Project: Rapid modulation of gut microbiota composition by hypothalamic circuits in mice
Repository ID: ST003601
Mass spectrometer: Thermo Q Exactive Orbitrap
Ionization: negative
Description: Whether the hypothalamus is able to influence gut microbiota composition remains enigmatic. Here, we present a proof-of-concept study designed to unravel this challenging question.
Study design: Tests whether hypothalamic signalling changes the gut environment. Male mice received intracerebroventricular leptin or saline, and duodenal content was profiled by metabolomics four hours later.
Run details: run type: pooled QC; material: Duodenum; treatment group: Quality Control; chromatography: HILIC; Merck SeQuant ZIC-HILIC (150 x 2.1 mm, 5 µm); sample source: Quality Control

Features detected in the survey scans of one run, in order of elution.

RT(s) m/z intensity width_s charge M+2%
579 286.912 5.0e5 13 - -
579 116.073 4.2e5 16 - -
579 122.087 3.8e5 10 - -
579 209.935 3.1e5 16 - -
579 385.209 2.4e5 13 - -
579 236.953 1.4e5 13 - -
579 290.118 1.4e5 19 - -
579 313.931 1.3e5 13 - -
579 219.964 1.1e5 32 - -
579 173.958 1.1e5 77 - -
579 144.993 1.0e5 16 - -
579 154.949 9.6e4 23 - -
579 63.993 9.6e4 96 - -
579 414.236 7.2e4 23 - -
579 174.956 6.0e4 29 - -
579 185.057 4.3e4 42 - -
583 231.135 4.8e5 23 - -
583 594.241 3.5e5 13 - -
583 381.173 2.2e5 13 - -
583 297.119 2.1e5 13 - -
583 357.215 2.1e5 10 - -
583 133.020 1.8e5 74 - -
583 157.977 1.7e5 29 - -
583 314.172 1.6e5 13 - -
583 182.983 1.6e5 48 - -
583 321.142 1.1e5 10 - -
583 118.905 7.6e4 128 - -
583 249.922 7.5e4 19 - -
583 191.995 3.0e4 29 - -
586 214.881 5.8e5 10 - -
586 228.055 3.4e5 13 - -
586 136.864 3.4e5 109 - -
586 219.081 2.9e5 23 - -
586 253.096 2.3e5 10 - -
586 80.966 2.2e5 16 - -
586 313.053 1.6e5 16 - -
586 275.054 1.6e5 29 - -
586 545.293 1.5e5 13 - -
586 512.268 1.3e5 39 1 -
586 488.272 1.1e5 23 - -
586 90.991 9.8e4 45 - -
586 114.991 4.5e4 55 - -
586 69.009 4.4e4 103 - -
586 286.951 3.8e4 26 - -
589 259.130 4.8e5 13 - -
589 330.167 2.8e5 19 - -
589 133.022 1.7e5 45 - -
589 122.977 6.6e4 96 - -
589 453.286 4.4e4 51 - -
592 131.036 4.2e5 13 - -
592 149.047 4.0e5 13 - -
592 397.183 2.6e5 10 - -
592 293.049 2.4e5 13 - -
592 269.088 1.8e5 13 - -
592 341.183 1.3e5 13 - -
592 445.230 9.8e4 19 - -
592 387.189 8.9e4 19 - -
592 285.083 8.2e4 16 - -
592 159.067 7.1e4 55 - -
592 94.005 5.0e4 26 - -
592 182.923 3.5e4 67 - -
592 140.011 3.0e4 32 - -
592 62.001 2.6e4 22 - -
595 288.156 5.9e5 16 1 -
595 529.262 4.1e5 13 - -
595 248.054 2.3e5 13 - -
595 332.183 2.0e5 16 - -
595 401.204 1.6e5 13 - -
595 359.194 1.3e5 26 - -
595 258.081 1.3e5 10 - -
595 85.030 1.1e5 19 - -
595 125.026 1.1e5 26 - -
595 324.133 1.1e5 32 - -
595 351.153 9.4e4 58 - -
595 453.305 5.9e4 266 - -
595 132.974 4.9e4 58 - -
595 227.077 4.8e4 25 - -
595 165.020 4.3e4 55 - -
595 182.976 4.2e4 38 - -
599 297.146 3.7e5 9 - -
599 386.204 2.5e5 13 - -
599 329.183 2.2e5 19 - -
599 365.159 8.8e4 19 - -
599 61.990 6.1e4 38 - -
602 179.068 2.6e5 16 - -
602 182.981 1.3e5 102 - -
602 228.983 8.9e4 54 - -
602 408.881 8.5e4 48 - -
605 152.050 5.9e5 13 - -
605 135.020 3.9e5 51 - -
605 182.986 3.2e5 26 - -
605 390.870 3.0e5 45 1 -
605 154.047 2.1e5 13 - -
605 90.982 1.7e5 22 - -
605 175.039 1.3e5 9 - -
605 562.264 1.3e5 9 - -
605 239.078 1.3e5 45 - -
605 88.989 1.2e5 93 - -
605 103.005 1.1e5 64 - -
605 409.186 1.0e5 9 - -
605 187.098 9.8e4 106 - -
605 129.938 7.8e4 90 - -
605 338.149 7.2e4 19 - -
605 126.906 6.9e4 90 - -
605 171.067 5.2e4 67 - -
605 84.991 4.3e4 45 - -
605 240.911 3.6e4 22 - -
608 315.168 4.3e5 13 - -
608 143.000 3.6e5 29 - -
608 91.028 3.5e5 51 - -
608 249.942 3.1e5 70 - -
608 378.163 3.0e5 10 - -
608 116.073 2.8e5 26 - -
608 147.031 2.4e5 29 - -
608 351.144 2.4e5 19 - -
608 249.091 2.1e5 13 - -
608 146.047 2.1e5 45 - -
608 122.087 2.0e5 19 - -
608 296.981 1.4e5 19 - -
608 134.051 1.4e5 32 - -
608 112.989 1.3e5 35 - -
608 145.052 1.3e5 61 - -
608 172.026 1.2e5 25 - -
608 125.001 1.1e5 51 - -
608 154.016 9.7e4 41 - -
608 137.029 7.8e4 55 - -
608 237.062 7.5e4 42 - -
608 218.104 7.3e4 48 - -
608 141.987 7.0e4 64 - -
608 346.163 6.7e4 16 - -
608 163.041 6.1e4 45 - -
608 132.031 5.4e4 51 - -
608 227.937 5.3e4 42 - -
608 365.169 4.0e4 13 - -
608 157.052 3.9e4 64 - -
608 313.099 2.8e4 35 - -
611 233.930 3.8e5 67 - -
611 164.987 3.2e5 13 - -
611 487.251 3.1e5 13 - -
611 133.010 2.8e5 48 - -
611 137.106 2.8e5 29 - -
611 133.011 2.7e5 16 - -
611 120.071 2.5e5 29 - -
611 184.994 2.5e5 16 - -
611 114.057 1.9e5 26 - -
611 155.000 1.4e5 38 - -
611 102.958 1.4e5 48 - -
611 303.233 1.3e5 167 - -
611 317.010 1.3e5 13 - -
611 231.920 1.0e5 64 - -
611 175.943 1.0e5 64 - -
611 72.993 9.3e4 87 - -
611 222.027 9.2e4 54 - -
611 159.079 7.8e4 13 - -
611 197.067 7.7e4 38 - -
611 202.930 7.1e4 38 - -
611 137.026 7.0e4 176 - -
611 124.985 6.7e4 19 - -
611 173.058 6.1e4 86 - -
611 151.062 5.9e4 51 - -
611 111.010 5.8e4 93 - -
611 400.220 5.7e4 22 - -
611 224.130 5.4e4 26 - -
611 310.932 5.3e4 45 - -
611 256.086 4.1e4 19 - -
611 515.286 2.7e4 42 - -
615 219.015 4.4e5 38 - -
615 267.953 3.2e5 67 - -
615 244.130 3.0e5 13 - -
615 203.937 2.8e5 83 - -
615 221.903 2.7e5 35 - -
615 186.935 2.5e5 70 1 -
615 405.145 1.7e5 13 - -
615 318.167 1.6e5 22 - -
615 188.943 1.4e5 87 - -
615 345.178 1.0e5 19 - -
615 229.005 7.1e4 35 - -
615 183.005 6.7e4 55 - -
615 246.927 6.3e4 38 - -
615 415.220 6.0e4 19 - -
615 204.938 5.6e4 19 - -
615 375.276 5.2e4 86 - -
615 158.940 4.5e4 54 - -
615 250.920 2.8e4 16 - -
618 86.000 6.0e5 138 - -
618 256.029 5.8e5 13 - -
618 287.052 5.5e5 13 - -
618 154.059 4.2e5 83 - -
618 90.981 3.7e5 67 - -
618 214.881 2.6e5 22 - -
618 302.073 1.6e5 23 - -
618 99.010 1.2e5 45 - -
618 142.945 7.5e4 67 - -
618 513.268 5.2e4 32 - -
618 223.047 5.1e4 32 - -
618 289.068 4.9e4 51 - -
618 320.129 4.5e4 19 - -
618 177.914 4.2e4 16 - -
618 425.181 4.1e4 29 - -
618 121.945 3.9e4 29 - -
618 218.031 3.2e4 16 - -
618 155.047 3.0e4 32 - -
621 237.951 1.9e5 35 - -
621 332.125 1.6e5 10 - -
621 303.083 1.3e5 313 - -
621 157.932 1.2e5 67 - -
621 236.971 1.2e5 13 - -
621 96.961 1.1e5 35 - -
621 389.204 8.1e4 32 - -
621 248.078 7.8e4 45 - -
621 174.956 7.3e4 29 - -
621 192.068 7.1e4 45 - -
621 300.040 6.2e4 13 - -
621 250.943 5.6e4 55 - -
621 104.955 5.2e4 22 - -
621 110.977 4.0e4 32 - -
621 165.057 3.7e4 106 - -
621 138.032 3.6e4 54 - -
621 189.078 3.4e4 41 - -
621 181.052 2.8e4 22 - -
624 210.932 5.7e5 38 - -
624 173.094 4.6e5 10 - -
624 313.931 2.5e5 29 - -
624 286.912 2.2e5 32 - -
624 236.954 2.2e5 32 - -
624 209.935 1.5e5 32 - -
624 177.041 1.0e5 67 - -
624 375.189 9.9e4 16 - -
624 381.163 9.6e4 29 - -
624 288.909 9.5e4 29 - -
624 329.183 6.8e4 22 - -
624 178.052 6.5e4 38 - -
624 88.005 6.3e4 260 - -
624 204.933 6.0e4 35 - -
624 211.932 5.4e4 29 - -
624 152.031 4.8e4 57 - -
624 124.956 4.3e4 35 - -
624 189.941 3.9e4 51 - -
624 243.062 3.6e4 42 - -
624 202.036 3.2e4 19 - -
624 170.047 2.6e4 26 - -
627 116.930 3.0e5 29 - -
627 293.977 2.0e5 10 - -
627 190.019 1.8e5 32 - -
627 133.011 1.3e5 22 - -
627 112.042 1.3e5 32 - -
627 100.934 1.1e5 29 - -
627 245.947 1.0e5 103 - -
627 194.907 9.0e4 19 - -
627 221.031 8.2e4 45 - -
627 185.948 8.2e4 64 - -
627 82.955 7.8e4 35 - -
627 157.038 5.5e4 38 - -
627 179.036 5.3e4 42 - -
627 311.223 4.6e4 35 - -
627 230.941 3.2e4 61 - -
627 199.073 2.4e4 38 - -
631 249.922 9.3e4 45 - -
631 362.875 5.1e4 90 - -
631 153.032 4.8e4 103 - -
631 115.922 3.9e4 26 - -
631 117.057 3.7e4 38 - -
631 176.039 2.8e4 32 - -
634 151.027 6.0e5 99 - -
634 148.045 3.6e5 102 - -
634 146.083 2.1e5 13 - -
634 256.997 7.8e4 13 - -
634 90.985 6.2e4 32 - -
634 373.173 5.7e4 19 - -
637 135.032 5.7e5 38 - -
637 244.130 2.9e5 19 - -
637 301.152 2.9e5 16 - -
637 274.141 2.1e5 19 - -
637 258.146 2.0e5 19 - -
637 274.091 1.6e5 13 - -
637 217.992 8.7e4 22 - -
637 61.987 7.4e4 19 - -
637 280.115 7.1e4 22 - -
637 310.117 5.9e4 13 - -
637 183.005 5.4e4 13 - -
637 325.238 4.0e4 22 - -
637 82.947 3.1e4 13 - -
637 123.063 3.0e4 19 - -
640 68.996 4.0e5 42 - -
640 144.925 2.4e5 32 - -
640 180.974 1.8e5 13 - -
640 321.083 1.1e5 10 - -
640 157.013 7.7e4 42 - -
640 467.302 6.2e4 83 - -
640 187.073 5.3e4 32 - -
640 145.925 3.6e4 19 - -
643 248.960 9.1e4 22 - -
643 192.930 7.8e4 99 - -
643 286.951 6.9e4 42 - -
643 258.916 5.4e4 42 - -
643 117.930 5.1e4 22 - -
647 185.094 1.6e5 13 - -
647 113.001 8.4e4 192 - -
650 145.951 1.6e5 19 - -
650 196.948 8.1e4 32 - -
650 423.275 3.8e4 25 - -
650 156.031 3.7e4 58 - -
653 174.100 1.5e5 73 - -
653 118.932 1.3e5 16 - -
653 91.991 7.2e4 35 - -
656 153.032 3.7e4 48 - -
659 125.006 3.5e5 13 - -
659 399.275 1.5e5 122 - -
659 128.034 4.7e4 26 - -
659 297.113 3.8e4 19 - -
663 191.996 3.3e5 16 - -
663 327.233 4.7e4 83 - -
666 377.086 3.9e5 10 - -
666 130.052 3.9e5 32 - -
666 160.063 3.6e5 13 - -
666 61.987 9.1e4 13 - -
666 183.056 2.8e4 35 - -
669 208.040 6.1e5 10 - -
669 172.959 5.8e5 13 - -
669 331.162 4.1e5 13 - -
669 72.009 3.9e5 10 - -
669 187.943 3.8e5 13 - -
669 235.954 3.6e5 29 - -
669 232.932 3.3e5 13 - -
669 129.977 3.0e5 13 - -
669 203.937 2.2e5 13 - -
669 274.141 2.0e5 10 - -
669 242.053 1.9e5 16 - -
669 345.178 1.8e5 10 - -
669 229.938 1.8e5 13 - -
669 133.010 1.7e5 22 - -
669 122.066 1.7e5 10 - -
669 83.026 1.5e5 45 - -
669 169.052 1.2e5 16 - -
669 233.930 1.2e5 22 - -
669 72.993 1.0e5 10 - -
669 249.942 8.7e4 16 - -
669 159.067 8.2e4 16 - -
669 116.930 7.8e4 29 - -
669 186.935 6.8e4 32 - -
669 220.961 6.7e4 13 - -
669 514.284 5.2e4 32 - -
669 210.932 5.2e4 22 - -
669 144.993 4.4e4 35 - -
669 63.993 3.7e4 32 - -
672 68.996 3.8e5 29 - -
672 164.073 3.3e5 102 1 -
672 163.026 2.9e5 196 - -
672 256.050 2.5e5 13 - -
672 273.020 2.0e5 42 - -
672 196.029 2.0e5 16 - -
672 149.048 1.4e5 32 - -
672 75.013 1.3e5 13 - -
672 125.067 1.3e5 19 - -
672 259.013 1.3e5 16 - -
672 137.037 1.2e5 64 - -
672 84.010 8.6e4 22 - -
672 157.977 8.5e4 25 - -
672 267.953 7.1e4 32 - -
672 126.021 5.8e4 280 - -
672 118.006 5.4e4 45 - -
672 390.870 5.1e4 32 - -
672 138.032 4.0e4 22 - -
672 82.947 3.9e4 22 - -
672 400.279 3.5e4 80 - -
675 255.010 4.3e4 29 - -
678 116.037 2.4e5 16 - -
678 142.052 2.1e5 55 - -
678 158.083 1.0e5 51 - -
678 156.068 5.1e4 26 - -
681 78.959 3.3e5 13 - -
681 254.982 2.7e5 19 - -
681 173.094 1.7e5 16 - -
681 182.997 1.3e5 100 - -
681 229.156 5.3e4 32 - -
685 218.964 4.6e5 13 - -
685 172.959 3.6e5 13 - -
685 178.974 3.5e5 10 - -
685 129.977 3.4e5 16 - -
685 203.104 3.1e5 10 - -
685 187.110 2.5e5 26 - -
685 201.008 2.5e5 16 - -
685 156.992 1.8e5 13 - -
685 135.972 7.2e4 32 - -
685 96.010 6.7e4 42 - -
685 192.930 5.3e4 29 - -
685 254.015 4.4e4 32 - -
688 132.869 3.6e5 16 - -
688 68.996 3.3e5 35 - -
688 134.866 1.8e5 13 - -
688 217.992 1.2e5 10 - -
688 201.125 9.2e4 55 - -
688 136.864 9.0e4 19 - -
688 140.037 7.0e4 109 - -
688 152.031 3.7e4 19 - -
688 121.006 3.7e4 29 - -
691 337.078 5.7e5 13 - -
691 151.057 3.7e5 10 - -
691 168.029 2.6e5 10 - -
691 220.048 2.4e5 10 - -
